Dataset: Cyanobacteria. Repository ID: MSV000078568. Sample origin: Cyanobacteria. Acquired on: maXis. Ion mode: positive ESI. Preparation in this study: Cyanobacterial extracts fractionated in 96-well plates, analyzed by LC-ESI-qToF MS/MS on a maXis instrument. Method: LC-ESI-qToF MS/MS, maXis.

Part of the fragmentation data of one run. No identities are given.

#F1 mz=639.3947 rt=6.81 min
Peak | peak_mz | RA
:--- | :--- | :---
1 | 133.1026 | 47.5
2 | 199.0956 | 44.2
3 | 201.1648 | 37.5
4 | 240.0916 | 46.7
5 | 251.1015 | 35.8
6 | 279.2336 | 36.7
7 | 290.2186 | 40.8
8 | 292.2464 | 37.5
9 | 337.1909 | 37.5
10 | 337.2336 | 51.7
11 | 353.1953 | 100.0
12 | 360.2453 | 93.4
13 | 362.2515 | 40.0
14 | 363.2233 | 44.2
15 | 374.2340 | 38.3
16 | 377.1451 | 44.2
17 | 382.2450 | 37.5
18 | 636.4578 | 51.7

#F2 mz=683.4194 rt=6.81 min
Peak | peak_mz | RA
:--- | :--- | :---
1 | 160.0881 | 18.1
2 | 189.1053 | 18.1
3 | 200.0231 | 19.8
4 | 212.1978 | 26.3
5 | 228.1334 | 18.1
6 | 273.0587 | 18.9
7 | 275.0917 | 23.5
8 | 299.1943 | 19.8
9 | 336.1902 | 18.9
10 | 337.2896 | 23.5
11 | 355.2660 | 19.8
12 | 356.2778 | 30.9
13 | 357.2871 | 19.3
14 | 360.2496 | 51.0
15 | 364.2810 | 18.9
16 | 371.1579 | 23.9
17 | 371.2068 | 35.0
18 | 374.2302 | 100.0

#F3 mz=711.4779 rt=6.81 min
Peak | peak_mz | RA
:--- | :--- | :---
1 | 194.1853 | 4.4
2 | 234.1796 | 3.9
3 | 267.1837 | 4.2
4 | 275.1181 | 4.3
5 | 332.1589 | 4.4
6 | 338.0540 | 3.9
7 | 341.2011 | 7.3
8 | 357.1667 | 4.0
9 | 359.2222 | 5.7
10 | 360.2512 | 100.0
11 | 361.2530 | 21.0
12 | 362.2292 | 7.4
13 | 374.2299 | 84.0
14 | 375.2314 | 9.6
15 | 378.2591 | 7.0
16 | 392.2820 | 11.9
17 | 393.2801 | 4.5
18 | 401.2911 | 3.9

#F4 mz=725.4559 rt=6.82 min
Peak | peak_mz | RA
:--- | :--- | :---
1 | 115.0117 | 4.7
2 | 176.0627 | 8.6
3 | 177.0687 | 5.8
4 | 181.0440 | 16.2
5 | 250.1814 | 4.9
6 | 333.1645 | 5.3
7 | 360.2498 | 11.6
8 | 374.2298 | 100.0
9 | 375.2348 | 30.6
10 | 376.2369 | 8.5
11 | 376.4072 | 4.3
12 | 379.2391 | 4.2
13 | 385.2368 | 6.8
14 | 387.2617 | 5.5
15 | 390.2693 | 4.9
16 | 392.2760 | 18.2
17 | 393.2815 | 6.0
18 | 431.2882 | 4.9

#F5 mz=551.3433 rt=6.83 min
Peak | peak_mz | RA
:--- | :--- | :---
1 | 214.2583 | 53.3
2 | 232.1315 | 70.6
3 | 235.1346 | 62.6
4 | 240.1102 | 69.3
5 | 257.0695 | 60.0
6 | 257.1057 | 65.3
7 | 262.1041 | 50.6
8 | 269.0517 | 49.3
9 | 359.1110 | 50.6
10 | 376.2766 | 62.6
11 | 377.2459 | 50.6
12 | 386.2448 | 52.0
13 | 438.2737 | 52.0
14 | 465.2406 | 100.0
15 | 479.2047 | 49.3
16 | 479.2468 | 62.6
17 | 519.8323 | 61.3
18 | 548.2969 | 72.0

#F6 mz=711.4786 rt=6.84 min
Peak | peak_mz | RA
:--- | :--- | :---
1 | 185.1361 | 8.7
2 | 194.1975 | 8.3
3 | 246.1654 | 9.6
4 | 254.1674 | 9.2
5 | 337.2281 | 9.6
6 | 345.1877 | 11.5
7 | 354.2657 | 8.7
8 | 360.2505 | 100.0
9 | 360.3341 | 9.2
10 | 361.2554 | 53.4
11 | 362.2280 | 13.8
12 | 363.2052 | 11.7
13 | 363.2310 | 17.9
14 | 374.2289 | 82.5
15 | 375.2319 | 20.9
16 | 376.2490 | 12.8
17 | 392.3257 | 8.5
18 | 707.4492 | 11.9

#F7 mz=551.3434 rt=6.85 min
Peak | peak_mz | RA
:--- | :--- | :---
1 | 173.1367 | 38.9
2 | 177.1112 | 32.9
3 | 186.0912 | 35.6
4 | 195.1443 | 28.8
5 | 215.0863 | 29.5
6 | 235.1342 | 32.2
7 | 243.0957 | 29.5
8 | 283.0852 | 27.5
9 | 321.2412 | 30.2
10 | 354.2691 | 40.9
11 | 376.2495 | 100.0
12 | 434.9379 | 34.2
13 | 462.1915 | 28.8
14 | 465.2423 | 41.6
15 | 477.2631 | 27.5
16 | 484.7624 | 28.8
17 | 520.5945 | 28.8
18 | 548.3489 | 69.8

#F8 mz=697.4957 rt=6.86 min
Peak | peak_mz | RA
:--- | :--- | :---
1 | 103.9893 | 3.6
2 | 114.0959 | 3.0
3 | 132.0142 | 2.8
4 | 281.7941 | 2.8
5 | 338.2300 | 4.1
6 | 359.2227 | 10.4
7 | 360.2492 | 100.0
8 | 360.7979 | 3.6
9 | 361.2547 | 30.0
10 | 362.2354 | 9.8
11 | 363.2194 | 12.9
12 | 364.2270 | 3.7
13 | 381.2154 | 4.2
14 | 392.2800 | 3.4
15 | 393.1833 | 2.8
16 | 637.1666 | 2.8
17 | 693.4697 | 6.0
18 | 695.4388 | 3.0

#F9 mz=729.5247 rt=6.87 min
Peak | peak_mz | RA
:--- | :--- | :---
1 | 170.0576 | 6.3
2 | 181.0853 | 5.7
3 | 227.0167 | 6.8
4 | 251.1522 | 6.1
5 | 297.0948 | 5.9
6 | 337.2397 | 12.1
7 | 338.2410 | 6.3
8 | 360.2512 | 34.4
9 | 361.2523 | 13.1
10 | 372.1412 | 7.5
11 | 376.2455 | 7.1
12 | 392.1854 | 9.8
13 | 392.2764 | 100.0
14 | 392.3431 | 9.9
15 | 393.2811 | 47.8
16 | 394.2793 | 9.0
17 | 584.3990 | 6.8
18 | 727.4596 | 16.3

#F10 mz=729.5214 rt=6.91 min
Peak | peak_mz | RA
:--- | :--- | :---
1 | 142.0781 | 4.3
2 | 225.0864 | 4.8
3 | 305.9453 | 4.6
4 | 335.2203 | 5.4
5 | 360.2498 | 29.0
6 | 361.2522 | 7.0
7 | 390.2498 | 4.3
8 | 392.1378 | 4.4
9 | 392.1693 | 5.1
10 | 392.2778 | 100.0
11 | 393.2791 | 32.0
12 | 394.2852 | 7.3
13 | 395.3051 | 4.8
14 | 402.1408 | 4.3
15 | 419.1834 | 7.8
16 | 534.1597 | 4.6
17 | 710.4194 | 5.4
18 | 727.4581 | 13.4

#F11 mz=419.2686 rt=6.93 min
Peak | peak_mz | RA
:--- | :--- | :---
1 | 103.9567 | 57.7
2 | 107.9722 | 100.0
3 | 167.0367 | 73.2
4 | 173.0081 | 59.1
5 | 188.0938 | 67.6
6 | 233.0931 | 84.5
7 | 242.9215 | 62.0
8 | 319.1853 | 97.2
9 | 320.1602 | 60.5
10 | 321.2051 | 71.8
11 | 324.1653 | 85.9
12 | 338.2469 | 92.9
13 | 355.3069 | 63.3
14 | 360.2479 | 87.3
15 | 361.2631 | 60.5
16 | 375.1953 | 67.6
17 | 375.8819 | 62.0
18 | 383.1286 | 62.0

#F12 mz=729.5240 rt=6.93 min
Peak | peak_mz | RA
:--- | :--- | :---
1 | 189.1708 | 9.2
2 | 212.1711 | 11.6
3 | 212.2048 | 8.6
4 | 275.9505 | 13.7
5 | 360.2519 | 29.3
6 | 361.2525 | 15.7
7 | 375.2686 | 9.0
8 | 376.2337 | 10.0
9 | 379.3047 | 9.2
10 | 392.2784 | 100.0
11 | 393.2745 | 13.9
12 | 394.2836 | 18.3
13 | 397.2224 | 9.2
14 | 419.1873 | 18.3
15 | 426.6956 | 10.4
16 | 518.2031 | 9.0
17 | 682.8041 | 10.4
18 | 727.4565 | 23.3

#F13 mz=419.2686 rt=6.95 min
Peak | peak_mz | RA
:--- | :--- | :---
1 | 112.0493 | 23.6
2 | 140.1076 | 69.7
3 | 158.1185 | 59.5
4 | 164.1148 | 26.4
5 | 171.0610 | 26.9
6 | 181.0424 | 27.5
7 | 181.1630 | 32.0
8 | 248.9931 | 25.3
9 | 262.1555 | 25.3
10 | 288.9387 | 26.4
11 | 307.0782 | 23.6
12 | 319.3285 | 22.5
13 | 338.2724 | 84.2
14 | 339.2643 | 28.1
15 | 339.3108 | 23.6
16 | 359.2352 | 39.9
17 | 360.2489 | 100.0
18 | 374.2406 | 39.3

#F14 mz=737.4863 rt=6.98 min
Peak | peak_mz | RA
:--- | :--- | :---
1 | 123.1157 | 42.1
2 | 140.1040 | 42.1
3 | 181.0503 | 76.6
4 | 207.0945 | 63.6
5 | 321.1197 | 46.8
6 | 337.2350 | 100.0
7 | 360.2538 | 98.1
8 | 369.4083 | 40.2
9 | 374.2385 | 44.9
10 | 375.2574 | 42.1
11 | 393.2895 | 43.9
12 | 403.2951 | 38.3
13 | 404.2838 | 96.2
14 | 405.2801 | 39.2
15 | 419.3019 | 47.7
16 | 420.2711 | 95.3
17 | 421.2747 | 60.8
18 | 422.2204 | 67.3

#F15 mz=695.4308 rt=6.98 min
Peak | peak_mz | RA
:--- | :--- | :---
1 | 185.0572 | 5.2
2 | 217.0921 | 6.1
3 | 218.1032 | 6.0
4 | 229.0823 | 7.6
5 | 230.1020 | 6.0
6 | 341.2091 | 6.1
7 | 347.1311 | 5.3
8 | 359.2086 | 9.5
9 | 360.2499 | 100.0
10 | 361.2533 | 11.3
11 | 363.2116 | 9.5
12 | 381.2238 | 16.0
13 | 382.2238 | 6.9
14 | 385.1823 | 6.9
15 | 385.2457 | 7.5
16 | 684.3191 | 7.8
17 | 693.4707 | 37.7
18 | 695.4318 | 10.3

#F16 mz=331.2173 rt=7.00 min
Peak | peak_mz | RA
:--- | :--- | :---
1 | 95.0835 | 67.2
2 | 105.0762 | 68.7
3 | 107.0704 | 64.2
4 | 119.0857 | 76.1
5 | 145.0974 | 64.2
6 | 173.0632 | 68.7
7 | 181.1601 | 67.2
8 | 183.1156 | 70.1
9 | 207.1036 | 79.1
10 | 215.1095 | 65.7
11 | 217.0873 | 70.1
12 | 219.2128 | 77.6
13 | 220.9312 | 70.1
14 | 233.1358 | 68.7
15 | 279.2370 | 100.0
16 | 311.2318 | 76.1
17 | 329.1576 | 77.6
18 | 329.2481 | 95.6

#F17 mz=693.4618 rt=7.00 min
Peak | peak_mz | RA
:--- | :--- | :---
1 | 133.0291 | 13.1
2 | 156.1364 | 13.1
3 | 158.1148 | 12.8
4 | 174.0891 | 12.8
5 | 174.1095 | 12.8
6 | 193.1362 | 16.6
7 | 217.1460 | 12.8
8 | 229.0663 | 13.4
9 | 230.1158 | 14.0
10 | 322.0762 | 13.4
11 | 326.1719 | 12.8
12 | 357.2420 | 12.8
13 | 360.2516 | 100.0
14 | 361.2603 | 12.5
15 | 363.1346 | 12.5
16 | 363.2135 | 24.1
17 | 381.2206 | 44.5
18 | 387.2383 | 18.0

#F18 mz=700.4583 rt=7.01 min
Peak | peak_mz | RA
:--- | :--- | :---
1 | 101.9534 | 4.8
2 | 183.0698 | 4.3
3 | 229.0855 | 6.9
4 | 299.1151 | 4.7
5 | 359.2274 | 4.6
6 | 360.2505 | 100.0
7 | 360.9041 | 5.7
8 | 361.2516 | 31.4
9 | 362.2404 | 5.3
10 | 363.1195 | 4.4
11 | 363.1579 | 4.8
12 | 363.2125 | 41.7
13 | 364.2205 | 4.8
14 | 381.2328 | 4.3
15 | 393.2762 | 4.7
16 | 394.2057 | 5.6
17 | 449.1902 | 5.4
18 | 698.3859 | 4.4

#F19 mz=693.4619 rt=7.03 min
Peak | peak_mz | RA
:--- | :--- | :---
1 | 110.9731 | 17.5
2 | 140.1088 | 20.1
3 | 179.1060 | 18.4
4 | 226.9506 | 25.2
5 | 239.0935 | 23.1
6 | 262.1553 | 22.6
7 | 323.1631 | 18.8
8 | 354.2652 | 41.9
9 | 354.2951 | 19.7
10 | 356.1332 | 20.1
11 | 360.2520 | 100.0
12 | 361.2407 | 27.3
13 | 363.2245 | 24.3
14 | 381.1856 | 23.5
15 | 406.2906 | 20.1
16 | 416.2237 | 18.4
17 | 598.6495 | 20.9
18 | 690.4141 | 22.2

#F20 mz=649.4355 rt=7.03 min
Peak | peak_mz | RA
:--- | :--- | :---
1 | 229.0784 | 72.7
2 | 244.9362 | 54.5
3 | 293.0501 | 55.8
4 | 309.1357 | 55.8
5 | 325.2632 | 62.3
6 | 337.2353 | 100.0
7 | 338.2285 | 62.3
8 | 354.2352 | 57.1
9 | 360.2451 | 54.5
10 | 361.2674 | 70.1
11 | 362.9262 | 48.1
12 | 363.2258 | 48.1
13 | 364.2242 | 53.2
14 | 406.2934 | 79.2
15 | 407.2679 | 58.4
16 | 457.3048 | 50.6
17 | 608.6055 | 66.2
18 | 646.3864 | 49.4

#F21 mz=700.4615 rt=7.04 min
Peak | peak_mz | RA
:--- | :--- | :---
1 | 211.0422 | 4.9
2 | 212.2032 | 4.7
3 | 226.9568 | 8.2
4 | 234.1825 | 8.8
5 | 305.1140 | 5.1
6 | 350.7152 | 6.5
7 | 359.0954 | 5.6
8 | 360.2507 | 100.0
9 | 360.3469 | 5.3
10 | 361.2524 | 34.4
11 | 362.2274 | 12.8
12 | 362.2564 | 10.5
13 | 363.2120 | 40.6
14 | 364.2175 | 11.7
15 | 373.2706 | 5.1
16 | 392.2746 | 6.0
17 | 406.2904 | 11.1
18 | 496.6751 | 5.3

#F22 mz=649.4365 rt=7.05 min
Peak | peak_mz | RA
:--- | :--- | :---
1 | 158.1198 | 4.8
2 | 175.1195 | 5.6
3 | 235.1319 | 4.6
4 | 241.1259 | 4.4
5 | 280.9124 | 4.5
6 | 335.2203 | 5.3
7 | 337.2277 | 5.3
8 | 360.2489 | 6.3
9 | 374.2287 | 4.8
10 | 376.2605 | 4.4
11 | 406.2894 | 6.5
12 | 406.8764 | 4.4
13 | 407.2955 | 5.6
14 | 438.7564 | 4.3
15 | 526.7610 | 5.4
16 | 624.9465 | 4.5
17 | 646.4944 | 6.5
18 | 649.4456 | 100.0

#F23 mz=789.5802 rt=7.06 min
Peak | peak_mz | RA
:--- | :--- | :---
1 | 360.2511 | 10.4
2 | 361.2029 | 2.1
3 | 362.2657 | 3.1
4 | 385.3411 | 2.1
5 | 392.6898 | 2.0
6 | 406.2921 | 100.0
7 | 407.2958 | 28.2
8 | 408.2979 | 4.4
9 | 785.6368 | 2.3
10 | 786.4938 | 2.5

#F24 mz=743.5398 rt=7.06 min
Peak | peak_mz | RA
:--- | :--- | :---
1 | 191.1058 | 2.0
2 | 233.9176 | 2.4
3 | 234.1898 | 2.3
4 | 249.1593 | 2.4
5 | 338.2700 | 2.3
6 | 359.2198 | 2.1
7 | 360.2492 | 17.5
8 | 361.2547 | 3.2
9 | 361.2961 | 2.5
10 | 364.2422 | 2.1
11 | 376.2489 | 2.1
12 | 406.0177 | 2.2
13 | 406.2924 | 100.0
14 | 407.2984 | 27.9
15 | 408.2974 | 4.5
16 | 419.5070 | 2.6
17 | 741.4680 | 3.0
18 | 743.5490 | 3.5

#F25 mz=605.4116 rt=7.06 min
Peak | peak_mz | RA
:--- | :--- | :---
1 | 135.0777 | 68.7
2 | 158.1123 | 57.8
3 | 219.0242 | 67.2
4 | 222.9861 | 62.5
5 | 226.9482 | 70.3
6 | 239.2412 | 87.5
7 | 263.1229 | 56.2
8 | 275.1380 | 57.8
9 | 293.0807 | 57.8
10 | 297.1598 | 71.8
11 | 360.2544 | 50.0
12 | 362.2440 | 53.1
13 | 405.8573 | 59.4
14 | 406.2896 | 100.0
15 | 520.9892 | 64.1
16 | 557.8257 | 54.7
17 | 559.8019 | 73.4

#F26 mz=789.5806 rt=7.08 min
Peak | peak_mz | RA
:--- | :--- | :---
1 | 195.0968 | 2.2
2 | 260.9321 | 2.2
3 | 282.1314 | 2.0
4 | 344.2669 | 2.4
5 | 359.1180 | 2.1
6 | 360.2516 | 11.1
7 | 361.2578 | 2.1
8 | 406.2929 | 100.0
9 | 407.2954 | 23.9
10 | 408.2979 | 4.4
11 | 409.3018 | 2.5
12 | 437.1486 | 2.1
13 | 471.7090 | 2.1
14 | 511.7763 | 2.1
15 | 569.3643 | 2.1
16 | 786.4013 | 2.5

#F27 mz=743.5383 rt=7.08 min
Peak | peak_mz | RA
:--- | :--- | :---
1 | 153.0530 | 3.6
2 | 155.0639 | 3.4
3 | 237.0574 | 4.1
4 | 360.2488 | 18.1
5 | 362.2553 | 6.1
6 | 364.2431 | 3.0
7 | 404.2711 | 3.1
8 | 406.2925 | 100.0
9 | 407.2944 | 26.9
10 | 408.2948 | 11.2
11 | 493.2609 | 3.2
12 | 535.2136 | 3.4
13 | 538.1277 | 3.5
14 | 592.1271 | 3.2
15 | 661.8117 | 3.5
16 | 741.3460 | 3.4
17 | 741.4659 | 3.8
18 | 743.5305 | 4.7

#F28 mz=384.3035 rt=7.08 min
Peak | peak_mz | RA
:--- | :--- | :---
1 | 94.0731 | 6.5
2 | 100.0770 | 8.7
3 | 127.0737 | 6.3
4 | 128.1138 | 8.3
5 | 142.1228 | 7.3
6 | 156.1339 | 8.8
7 | 163.1515 | 8.4
8 | 208.8820 | 5.5
9 | 212.1998 | 100.0
10 | 213.2044 | 20.1
11 | 214.1939 | 5.8
12 | 253.2096 | 5.5
13 | 270.3129 | 21.5
14 | 296.1314 | 6.2
15 | 315.8805 | 6.5
16 | 326.2978 | 6.7
17 | 338.2682 | 10.9
18 | 381.2185 | 5.8

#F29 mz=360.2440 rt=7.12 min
Peak | peak_mz | RA
:--- | :--- | :---
1 | 97.0636 | 48.3
2 | 165.0900 | 48.3
3 | 188.0813 | 80.9
4 | 192.0892 | 66.3
5 | 199.1682 | 55.1
6 | 203.0662 | 69.7
7 | 214.9226 | 76.4
8 | 241.0886 | 68.6
9 | 266.3287 | 56.2
10 | 268.1507 | 50.6
11 | 275.1675 | 50.6
12 | 305.1241 | 49.5
13 | 333.9604 | 49.5
14 | 335.1800 | 58.4
15 | 339.9008 | 56.2
16 | 341.2063 | 65.2
17 | 358.2336 | 100.0
18 | 358.3638 | 68.6

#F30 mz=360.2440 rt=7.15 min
Peak | peak_mz | RA
:--- | :--- | :---
1 | 116.9906 | 56.9
2 | 155.9776 | 63.1
3 | 163.1577 | 75.4
4 | 181.1610 | 83.1
5 | 188.0834 | 75.4
6 | 234.1982 | 58.5
7 | 245.1126 | 63.1
8 | 245.1360 | 63.1
9 | 260.9358 | 72.3
10 | 279.8766 | 55.4
11 | 292.9144 | 53.8
12 | 295.0096 | 100.0
13 | 338.1719 | 63.1
14 | 341.2061 | 61.5
15 | 348.7432 | 67.7
16 | 353.2102 | 56.9
17 | 358.2387 | 53.8
18 | 358.3653 | 56.9

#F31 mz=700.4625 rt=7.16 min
Peak | peak_mz | RA
:--- | :--- | :---
1 | 189.1303 | 7.7
2 | 190.0923 | 6.3
3 | 212.1967 | 6.4
4 | 220.9317 | 6.8
5 | 226.9491 | 10.8
6 | 254.0565 | 6.3
7 | 356.2654 | 6.6
8 | 360.2494 | 100.0
9 | 361.2550 | 27.1
10 | 363.2131 | 69.5
11 | 364.2179 | 17.4
12 | 381.2193 | 6.1
13 | 385.1192 | 7.7
14 | 395.1958 | 10.4
15 | 492.8774 | 6.1
16 | 561.7685 | 7.6
17 | 567.1071 | 6.1
18 | 616.3993 | 7.0

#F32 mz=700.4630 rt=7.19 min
Peak | peak_mz | RA
:--- | :--- | :---
1 | 156.0994 | 9.9
2 | 164.9294 | 8.4
3 | 189.1276 | 9.9
4 | 235.1355 | 11.7
5 | 245.0737 | 9.2
6 | 272.1195 | 9.0
7 | 354.2696 | 8.4
8 | 359.1678 | 9.0
9 | 360.2489 | 100.0
10 | 361.2531 | 25.5
11 | 363.2107 | 26.9
12 | 364.2184 | 12.1
13 | 376.2448 | 8.4
14 | 489.3533 | 8.4
15 | 496.3257 | 8.4
16 | 528.9114 | 8.8
17 | 608.8375 | 9.9
18 | 674.3500 | 11.9

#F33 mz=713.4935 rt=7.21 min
Peak | peak_mz | RA
:--- | :--- | :---
1 | 112.1127 | 4.7
2 | 178.0861 | 6.4
3 | 179.0824 | 4.5
4 | 234.1939 | 5.1
5 | 257.1463 | 4.0
6 | 271.1322 | 4.1
7 | 357.1903 | 4.2
8 | 360.2511 | 56.5
9 | 361.2538 | 7.6
10 | 362.2583 | 9.4
11 | 363.2418 | 4.2
12 | 374.2296 | 6.8
13 | 376.2481 | 100.0
14 | 377.2470 | 20.0
15 | 421.1852 | 5.1
16 | 666.3988 | 4.0
17 | 667.3908 | 5.8
18 | 685.3938 | 4.7

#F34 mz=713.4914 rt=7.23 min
Peak | peak_mz | RA
:--- | :--- | :---
1 | 178.0903 | 5.2
2 | 183.0635 | 8.2
3 | 199.1071 | 4.3
4 | 236.1609 | 5.1
5 | 357.2392 | 4.6
6 | 359.2206 | 5.1
7 | 360.2488 | 40.2
8 | 360.3344 | 4.2
9 | 361.2583 | 4.8
10 | 376.2453 | 100.0
11 | 377.2508 | 20.0
12 | 378.2520 | 6.4
13 | 405.0928 | 4.1
14 | 433.4621 | 4.3
15 | 512.3307 | 5.8
16 | 669.4233 | 4.6
17 | 672.4753 | 4.6
18 | 710.4954 | 4.7

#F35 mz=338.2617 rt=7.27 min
Peak | peak_mz | RA
:--- | :--- | :---
1 | 112.1124 | 12.4
2 | 140.1051 | 78.9
3 | 155.1658 | 9.8
4 | 156.1019 | 19.3
5 | 158.1181 | 100.0
6 | 159.1207 | 14.7
7 | 162.0967 | 10.2
8 | 163.1482 | 10.6
9 | 175.1225 | 11.3
10 | 179.0741 | 13.9
11 | 185.1253 | 10.2
12 | 195.1340 | 10.9
13 | 207.1007 | 51.6
14 | 212.1978 | 10.2
15 | 235.1311 | 25.2
16 | 258.2692 | 9.8
17 | 279.2359 | 12.4
18 | 336.2547 | 28.4

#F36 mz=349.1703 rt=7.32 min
Peak | peak_mz | RA
:--- | :--- | :---
1 | 172.0992 | 49.6
2 | 212.2003 | 34.1
3 | 223.8816 | 36.6
4 | 230.1098 | 35.8
5 | 235.1317 | 100.0
6 | 237.8087 | 32.5
7 | 265.1446 | 35.8
8 | 277.1854 | 41.5
9 | 301.2172 | 36.6
10 | 303.0869 | 30.9
11 | 307.1406 | 42.3
12 | 309.2056 | 31.7
13 | 309.8429 | 38.2
14 | 313.2505 | 49.6
15 | 321.2909 | 41.5
16 | 333.2408 | 48.0
17 | 343.3295 | 37.4
18 | 347.1988 | 33.3

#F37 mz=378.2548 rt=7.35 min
Peak | peak_mz | RA
:--- | :--- | :---
1 | 109.0630 | 12.5
2 | 129.0784 | 11.4
3 | 178.0820 | 13.2
4 | 193.1475 | 11.4
5 | 212.2121 | 13.8
6 | 234.1798 | 13.2
7 | 241.2034 | 10.7
8 | 282.0782 | 12.2
9 | 292.0971 | 12.7
10 | 310.1095 | 10.9
11 | 310.1831 | 11.4
12 | 341.1501 | 10.9
13 | 353.6513 | 17.7
14 | 357.7203 | 11.4
15 | 358.1835 | 12.2
16 | 375.2360 | 17.9
17 | 376.1451 | 14.8
18 | 376.2477 | 100.0

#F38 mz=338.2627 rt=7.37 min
Peak | peak_mz | RA
:--- | :--- | :---
1 | 122.0560 | 4.2
2 | 138.0903 | 4.3
3 | 140.1067 | 52.7
4 | 141.1104 | 12.5
5 | 158.1178 | 100.0
6 | 159.1227 | 7.3
7 | 177.1291 | 4.2
8 | 181.1614 | 4.8
9 | 208.1025 | 7.7
10 | 222.1849 | 5.4
11 | 235.1313 | 7.9
12 | 251.1368 | 4.2
13 | 253.1483 | 7.7
14 | 254.1771 | 5.7
15 | 268.1923 | 4.3
16 | 320.2585 | 11.0
17 | 336.2084 | 4.8
18 | 336.2623 | 11.0

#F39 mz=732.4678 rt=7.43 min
Peak | peak_mz | RA
:--- | :--- | :---
1 | 306.1864 | 3.1
2 | 347.2062 | 3.7
3 | 347.2582 | 3.3
4 | 360.2518 | 19.3
5 | 361.2527 | 6.1
6 | 379.2402 | 3.2
7 | 380.1943 | 3.4
8 | 381.1768 | 5.3
9 | 406.2922 | 100.0
10 | 407.2959 | 18.7
11 | 407.3443 | 3.5
12 | 408.2155 | 3.7
13 | 408.3002 | 4.8
14 | 519.1432 | 3.3
15 | 529.3191 | 3.4
16 | 655.3317 | 3.2
17 | 663.7759 | 3.4
18 | 728.4653 | 3.5

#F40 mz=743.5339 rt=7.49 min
Peak | peak_mz | RA
:--- | :--- | :---
1 | 185.0844 | 9.8
2 | 233.1087 | 11.3
3 | 246.1245 | 9.3
4 | 275.1844 | 7.8
5 | 285.1383 | 8.7
6 | 332.2172 | 8.0
7 | 360.2536 | 12.0
8 | 395.2657 | 8.9
9 | 406.1423 | 10.2
10 | 406.2921 | 100.0
11 | 406.4673 | 11.3
12 | 407.2986 | 43.1
13 | 423.1063 | 8.7
14 | 444.8394 | 10.7
15 | 457.2368 | 8.9
16 | 520.4854 | 8.4
17 | 526.8024 | 8.0
18 | 649.7732 | 8.7

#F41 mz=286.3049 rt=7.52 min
Peak | peak_mz | RA
:--- | :--- | :---
1 | 47.0597 | 10.7
2 | 117.0723 | 12.1
3 | 135.0547 | 11.5
4 | 141.9810 | 14.7
5 | 144.8220 | 13.5
6 | 189.1274 | 11.8
7 | 220.9305 | 10.7
8 | 223.1201 | 12.1
9 | 236.9473 | 12.1
10 | 240.2337 | 11.5
11 | 240.9176 | 11.8
12 | 265.0379 | 13.8
13 | 267.9589 | 11.2
14 | 268.2977 | 10.7
15 | 269.2180 | 11.5
16 | 270.2280 | 11.8
17 | 284.2914 | 20.5
18 | 284.3312 | 100.0

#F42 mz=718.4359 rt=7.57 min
Peak | peak_mz | RA
:--- | :--- | :---
1 | 149.0730 | 5.2
2 | 153.0579 | 7.8
3 | 165.0543 | 6.9
4 | 166.0864 | 6.4
5 | 212.2235 | 5.8
6 | 261.1508 | 5.5
7 | 321.2660 | 5.8
8 | 332.1844 | 5.9
9 | 364.1823 | 6.7
10 | 365.1869 | 10.8
11 | 376.2449 | 100.0
12 | 377.2488 | 12.8
13 | 378.2555 | 5.4
14 | 467.2412 | 5.2
15 | 552.3535 | 6.1
16 | 556.7264 | 5.2
17 | 673.4308 | 8.3
18 | 716.4336 | 7.0

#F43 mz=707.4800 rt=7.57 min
Peak | peak_mz | RA
:--- | :--- | :---
1 | 149.0948 | 48.1
2 | 203.0976 | 53.1
3 | 261.1186 | 55.5
4 | 267.1285 | 58.0
5 | 293.2852 | 49.4
6 | 313.1273 | 55.5
7 | 319.2713 | 48.1
8 | 360.2368 | 54.3
9 | 367.1701 | 72.8
10 | 406.2922 | 100.0
11 | 411.1997 | 49.4
12 | 493.4511 | 55.5
13 | 572.8801 | 58.0
14 | 671.2563 | 50.6
15 | 692.4604 | 48.1
16 | 698.8859 | 61.7
17 | 704.4850 | 49.4
18 | 705.4838 | 65.4

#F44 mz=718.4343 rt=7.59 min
Peak | peak_mz | RA
:--- | :--- | :---
1 | 193.1417 | 6.7
2 | 207.0975 | 25.3
3 | 292.1918 | 7.1
4 | 331.1873 | 13.3
5 | 335.2434 | 6.9
6 | 347.2432 | 8.7
7 | 360.2425 | 8.8
8 | 365.1942 | 36.5
9 | 366.1988 | 8.3
10 | 376.2451 | 100.0
11 | 377.2485 | 28.0
12 | 394.2094 | 7.3
13 | 406.2872 | 7.9
14 | 493.3312 | 6.9
15 | 560.3374 | 8.7
16 | 685.4467 | 10.0
17 | 716.4373 | 9.8
18 | 718.4450 | 90.5

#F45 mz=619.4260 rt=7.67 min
Peak | peak_mz | RA
:--- | :--- | :---
1 | 136.0741 | 68.9
2 | 158.9642 | 72.4
3 | 212.1988 | 87.9
4 | 220.9280 | 65.5
5 | 278.2332 | 65.5
6 | 343.1853 | 62.0
7 | 358.2354 | 75.8
8 | 362.2018 | 74.1
9 | 406.2909 | 100.0
10 | 407.2695 | 79.3
11 | 415.2694 | 65.5
12 | 448.3380 | 75.8
13 | 518.5201 | 81.0
14 | 536.7981 | 60.3
15 | 559.1091 | 86.2
16 | 561.2384 | 60.3
17 | 575.3156 | 65.5

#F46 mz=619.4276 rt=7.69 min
Peak | peak_mz | RA
:--- | :--- | :---
1 | 156.1428 | 34.4
2 | 177.0264 | 33.8
3 | 212.2007 | 100.0
4 | 226.9554 | 43.0
5 | 254.1830 | 29.1
6 | 265.1480 | 26.5
7 | 301.1636 | 34.4
8 | 313.2825 | 29.8
9 | 330.9125 | 26.5
10 | 346.1494 | 27.1
11 | 374.2482 | 27.1
12 | 376.2401 | 68.2
13 | 378.2517 | 29.8
14 | 383.1643 | 31.8
15 | 448.3515 | 27.1
16 | 601.0872 | 28.5
17 | 604.3610 | 34.4
18 | 609.6914 | 30.5

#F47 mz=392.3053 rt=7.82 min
Peak | peak_mz | RA
:--- | :--- | :---
1 | 165.1112 | 12.5
2 | 192.1370 | 13.0
3 | 220.1638 | 14.4
4 | 221.1736 | 100.0
5 | 222.1808 | 38.2
6 | 236.1605 | 24.9
7 | 237.1645 | 14.4
8 | 238.1761 | 15.4
9 | 250.1789 | 21.1
10 | 251.1804 | 10.0
11 | 262.1809 | 9.6
12 | 290.2042 | 13.0
13 | 336.2522 | 10.4
14 | 350.2604 | 10.6
15 | 374.3034 | 57.8
16 | 375.3023 | 12.1
17 | 379.3049 | 12.5
18 | 390.2752 | 12.3

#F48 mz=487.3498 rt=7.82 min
Peak | peak_mz | RA
:--- | :--- | :---
1 | 135.0037 | 44.9
2 | 141.1117 | 66.7
3 | 174.0964 | 46.2
4 | 209.1322 | 47.4
5 | 212.2035 | 100.0
6 | 226.9488 | 62.8
7 | 227.9500 | 46.2
8 | 273.1507 | 56.4
9 | 295.8539 | 64.1
10 | 306.8162 | 52.6
11 | 329.2668 | 55.1
12 | 338.2689 | 85.9
13 | 360.2672 | 52.6
14 | 367.6811 | 48.7
15 | 375.2997 | 50.0
16 | 376.2449 | 56.4
17 | 400.1833 | 46.2
18 | 471.4018 | 47.4

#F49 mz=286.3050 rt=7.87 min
Peak | peak_mz | RA
:--- | :--- | :---
1 | 90.9737 | 39.8
2 | 134.1380 | 46.6
3 | 181.1060 | 43.2
4 | 207.1397 | 100.0
5 | 207.1741 | 42.1
6 | 220.9432 | 55.7
7 | 239.0905 | 46.6
8 | 253.0198 | 46.6
9 | 284.2905 | 98.9
10 | 284.3237 | 90.9

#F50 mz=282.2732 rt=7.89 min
Peak | peak_mz | RA
:--- | :--- | :---
1 | 56.0144 | 78.6
2 | 100.0731 | 54.6
3 | 156.1380 | 46.6
4 | 170.1588 | 100.0
5 | 177.1218 | 48.0
6 | 198.1798 | 52.0
7 | 207.1769 | 49.3
8 | 210.1555 | 60.0
9 | 212.1949 | 61.3
10 | 239.0966 | 46.6
11 | 265.1609 | 70.7
12 | 279.2206 | 49.3
13 | 280.2358 | 70.7
14 | 280.2606 | 53.3
15 | 280.7392 | 48.0

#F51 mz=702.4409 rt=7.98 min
Peak | peak_mz | RA
:--- | :--- | :---
1 | 136.0743 | 10.2
2 | 207.0998 | 15.5
3 | 234.1795 | 10.6
4 | 260.1364 | 11.1
5 | 347.1793 | 12.8
6 | 349.1974 | 13.6
7 | 362.2933 | 16.0
8 | 363.2195 | 10.6
9 | 371.8007 | 11.9
10 | 376.2451 | 100.0
11 | 377.2496 | 40.8
12 | 395.2027 | 10.9
13 | 476.3988 | 15.4
14 | 477.2889 | 13.0
15 | 613.3626 | 11.8
16 | 659.4054 | 28.3
17 | 660.4150 | 11.1
18 | 700.4420 | 20.3

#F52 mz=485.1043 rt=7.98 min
Peak | peak_mz | RA
:--- | :--- | :---
1 | 151.0797 | 74.3
2 | 161.0870 | 59.1
3 | 208.0286 | 63.6
4 | 217.0757 | 57.6
5 | 224.0664 | 69.7
6 | 227.0484 | 84.9
7 | 232.1251 | 66.7
8 | 237.1310 | 66.7
9 | 257.0724 | 57.6
10 | 260.1066 | 77.3
11 | 275.2108 | 57.6
12 | 369.1943 | 65.2
13 | 420.3065 | 71.2
14 | 436.8575 | 69.7
15 | 443.2036 | 68.2
16 | 482.3096 | 100.0
17 | 482.8054 | 59.1
18 | 483.3064 | 84.9

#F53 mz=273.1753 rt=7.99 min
Peak | peak_mz | RA
:--- | :--- | :---
1 | 95.0818 | 5.3
2 | 98.0685 | 5.3
3 | 107.0892 | 6.0
4 | 109.1019 | 8.4
5 | 121.0664 | 5.7
6 | 124.1229 | 5.5
7 | 134.9116 | 5.5
8 | 211.2024 | 13.4
9 | 212.2106 | 20.1
10 | 215.0634 | 5.7
11 | 227.1311 | 5.3
12 | 229.2162 | 39.4
13 | 230.2194 | 100.0
14 | 231.2254 | 16.2
15 | 244.2799 | 6.2
16 | 247.2309 | 8.6
17 | 248.2306 | 19.5
18 | 261.1611 | 6.0

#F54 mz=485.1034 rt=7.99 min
Peak | peak_mz | RA
:--- | :--- | :---
1 | 153.1297 | 63.6
2 | 170.0527 | 63.6
3 | 212.2009 | 71.2
4 | 216.0540 | 56.0
5 | 228.0559 | 77.3
6 | 235.1265 | 63.6
7 | 257.1496 | 72.7
8 | 273.1779 | 100.0
9 | 285.1759 | 63.6
10 | 289.1794 | 59.1
11 | 296.9067 | 86.4
12 | 298.0808 | 56.0
13 | 301.0641 | 74.2
14 | 324.2346 | 56.0
15 | 391.2722 | 62.1
16 | 403.2682 | 69.7
17 | 482.3299 | 80.3
18 | 483.3202 | 75.8

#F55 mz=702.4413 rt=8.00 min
Peak | peak_mz | RA
:--- | :--- | :---
1 | 177.1116 | 10.6
2 | 273.1450 | 11.0
3 | 290.2161 | 15.5
4 | 347.1865 | 11.2
5 | 349.1672 | 13.4
6 | 349.2012 | 20.6
7 | 362.2927 | 10.8
8 | 366.2182 | 10.4
9 | 371.2971 | 10.2
10 | 376.2469 | 100.0
11 | 377.2532 | 28.3
12 | 408.2598 | 10.8
13 | 485.4077 | 9.6
14 | 613.3723 | 13.4
15 | 656.4116 | 12.1
16 | 656.4481 | 10.0
17 | 659.4124 | 16.1
18 | 700.4404 | 27.2

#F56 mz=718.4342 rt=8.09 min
Peak | peak_mz | RA
:--- | :--- | :---
1 | 156.1391 | 4.0
2 | 163.0838 | 3.9
3 | 170.0759 | 4.0
4 | 207.0984 | 4.1
5 | 217.0261 | 4.5
6 | 234.1821 | 6.1
7 | 247.1311 | 7.7
8 | 349.2614 | 4.2
9 | 364.2429 | 5.1
10 | 365.1929 | 13.2
11 | 367.2050 | 4.6
12 | 368.2210 | 8.8
13 | 375.2617 | 4.2
14 | 376.2460 | 100.0
15 | 377.2494 | 11.3
16 | 378.2506 | 5.6
17 | 560.3594 | 6.0
18 | 575.3647 | 4.5

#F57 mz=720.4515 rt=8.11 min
Peak | peak_mz | RA
:--- | :--- | :---
1 | 226.9528 | 9.2
2 | 234.1887 | 10.5
3 | 235.1905 | 5.6
4 | 268.1381 | 5.7
5 | 302.2076 | 4.9
6 | 347.2353 | 6.4
7 | 354.2580 | 6.9
8 | 358.2324 | 5.6
9 | 365.1913 | 17.4
10 | 366.1924 | 7.7
11 | 367.2051 | 11.6
12 | 376.2458 | 100.0
13 | 377.2477 | 25.5
14 | 477.3152 | 6.2
15 | 560.3544 | 5.9
16 | 600.3896 | 5.7
17 | 672.4333 | 6.0
18 | 718.4540 | 44.9

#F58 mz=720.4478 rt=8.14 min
Peak | peak_mz | RA
:--- | :--- | :---
1 | 254.1292 | 9.7
2 | 263.1296 | 13.4
3 | 320.2197 | 12.9
4 | 365.1949 | 10.2
5 | 367.2070 | 30.1
6 | 368.2096 | 15.7
7 | 376.2465 | 100.0
8 | 377.2448 | 14.3
9 | 392.2210 | 13.9
10 | 409.1536 | 11.4
11 | 471.1260 | 10.0
12 | 471.1995 | 9.2
13 | 488.9434 | 9.3
14 | 560.3500 | 9.7
15 | 684.4462 | 12.3
16 | 717.4391 | 11.8
17 | 718.4545 | 31.0
18 | 720.4579 | 64.5

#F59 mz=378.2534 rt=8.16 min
Peak | peak_mz | RA
:--- | :--- | :---
1 | 137.9898 | 33.1
2 | 145.9382 | 29.5
3 | 167.0764 | 32.4
4 | 202.1179 | 30.9
5 | 226.9572 | 30.9
6 | 234.1192 | 29.5
7 | 234.1800 | 36.0
8 | 235.1283 | 36.0
9 | 235.1894 | 29.5
10 | 274.8286 | 35.3
11 | 277.1796 | 41.7
12 | 283.8935 | 31.7
13 | 309.1820 | 32.4
14 | 349.9897 | 33.8
15 | 353.1619 | 37.4
16 | 374.3569 | 46.1
17 | 375.3164 | 38.8
18 | 376.2455 | 100.0

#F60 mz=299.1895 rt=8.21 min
Peak | peak_mz | RA
:--- | :--- | :---
1 | 91.0535 | 51.2
2 | 125.0981 | 57.5
3 | 136.1209 | 51.2
4 | 144.0542 | 50.0
5 | 187.0012 | 46.2
6 | 199.1658 | 63.7
7 | 200.1276 | 53.7
8 | 207.1771 | 51.2
9 | 218.9155 | 50.0
10 | 238.2236 | 100.0
11 | 244.1396 | 66.2
12 | 245.1233 | 46.2
13 | 246.1621 | 53.7
14 | 252.9693 | 55.0
15 | 256.2754 | 57.5
16 | 257.2549 | 55.0
17 | 267.1654 | 46.2
18 | 297.0915 | 55.0
